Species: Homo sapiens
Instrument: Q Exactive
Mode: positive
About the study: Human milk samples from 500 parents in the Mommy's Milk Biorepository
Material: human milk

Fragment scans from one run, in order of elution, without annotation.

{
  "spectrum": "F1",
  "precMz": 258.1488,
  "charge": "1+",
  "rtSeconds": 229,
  "productMz": [55.0548,67.0546,74.0965,109.1015,125.0708,135.1166,159.0681,162.0551,195.1008,258.1488],
  "intensity": [7,5,6,6,16,7,15,9,7,100]
}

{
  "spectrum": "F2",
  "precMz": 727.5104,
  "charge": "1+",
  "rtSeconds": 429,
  "productMz": [256.1334,260.1281,284.1283,285.1317,286.1441,302.1389,312.1232,314.1390,330.1339,331.1371,332.1496,348.1445,358.1288,358.2017,376.1394,377.1428,386.1964,394.1501,395.1532,404.2072,450.2126,506.2749],
  "intensity": [25,16,91,16,52,65,28,25,84,17,30,62,21,16,87,17,39,100,22,53,48,19]
}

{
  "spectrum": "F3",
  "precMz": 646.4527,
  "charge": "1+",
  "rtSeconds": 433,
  "productMz": [147.0805,161.0599,175.0755,193.0860,203.0703,204.0738,205.0857,221.0811,231.0655,249.0759,249.1487,267.0865,277.1436,278.1473,295.0814,305.1382,323.1493,351.2173,379.2117,380.2147,425.2895,453.2852],
  "intensity": [11,35,42,9,99,11,8,44,12,27,26,10,100,18,20,34,11,27,70,16,12,10]
}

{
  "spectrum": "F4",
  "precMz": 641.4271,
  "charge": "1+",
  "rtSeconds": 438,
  "productMz": [159.0806,173.0598,175.0755,187.0755,191.0703,215.0704,216.0739,219.0656,233.0811,235.0961,243.0657,261.0761,261.1484,263.0914,275.1286,289.1436,290.1470,307.0816,317.1384,318.1419,363.2171,391.2119],
  "intensity": [21,21,15,67,31,100,17,24,48,15,32,47,22,15,26,96,14,24,66,19,23,43]
}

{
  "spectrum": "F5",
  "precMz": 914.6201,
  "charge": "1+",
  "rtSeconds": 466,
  "productMz": [267.1017,275.1276,281.0807,295.0966,297.1124,313.1071,323.0915,341.1022,359.1122,369.0972,387.1075,397.1644,405.1183,425.1596,433.1130,443.1702,451.1234,461.1807,499.2332,507.1860,517.2424,573.3065],
  "intensity": [54,31,31,100,31,47,64,76,37,39,87,48,35,26,40,55,57,28,44,38,34,28]
}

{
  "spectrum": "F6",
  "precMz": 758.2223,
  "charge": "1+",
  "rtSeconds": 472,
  "productMz": [73.0471,91.0575,91.8895,149.0451,167.0556,168.0552,221.0844,225.0434,239.0950,281.0509,282.0511,283.0307,285.0097,299.0620,300.0626,301.0593,341.0186,344.9765,355.0702,359.0288,415.0378,429.0900],
  "intensity": [47,72,7,49,50,6,23,30,31,24,6,10,13,100,26,7,9,10,13,29,6,6]
}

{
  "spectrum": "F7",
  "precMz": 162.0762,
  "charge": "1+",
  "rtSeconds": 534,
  "productMz": [55.9350,60.0449,61.0289,69.0339,73.0287,74.0604,85.0285,90.9477,91.0390,96.0443,97.0284,98.0601,99.0440,105.9348,116.0706,117.0548,126.0550,134.0812,135.9454,144.0656,145.0761,162.0761],
  "intensity": [30,34,32,55,40,61,91,32,17,28,33,30,38,21,100,43,26,90,18,81,21,64]
}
